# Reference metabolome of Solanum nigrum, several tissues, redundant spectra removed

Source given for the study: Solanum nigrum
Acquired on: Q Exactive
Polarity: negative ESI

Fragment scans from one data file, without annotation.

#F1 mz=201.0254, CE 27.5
mz = [59.0138, 201.0254, 157.0356]
intensity = [1.000, 0.163, 0.054]

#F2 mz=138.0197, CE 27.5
mz = [138.0196, 108.0217, 109.0250, 94.0381, 111.0089]
intensity = [1.000, 0.508, 0.024, 0.012, 0.012]

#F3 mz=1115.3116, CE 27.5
mz = [343.1063, 96.9600, 344.1095, 79.9573, 241.0021]
intensity = [1.000, 0.482, 0.041, 0.028, 0.024]

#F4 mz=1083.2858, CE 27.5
mz = [341.0906, 96.9600, 342.0937, 79.9573, 241.0021]
intensity = [1.000, 0.466, 0.035, 0.028, 0.024]

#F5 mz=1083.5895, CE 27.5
mz = [96.9601, 405.0855, 241.0021, 79.9573, 138.9706, 406.0889]
intensity = [1.000, 0.928, 0.226, 0.060, 0.059, 0.044]

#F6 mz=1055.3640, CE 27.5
mz = [343.1064, 96.9601, 344.1096, 241.0022]
intensity = [1.000, 0.450, 0.036, 0.022]

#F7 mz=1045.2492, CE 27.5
mz = [96.9601, 405.0855, 241.0022, 138.9707, 79.9573, 406.0887, 80.9651, 639.1562]
intensity = [1.000, 0.901, 0.220, 0.058, 0.055, 0.044, 0.022, 0.021]

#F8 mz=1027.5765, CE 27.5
mz = [531.2723, 532.2756, 495.2964]
intensity = [1.000, 0.075, 0.028]
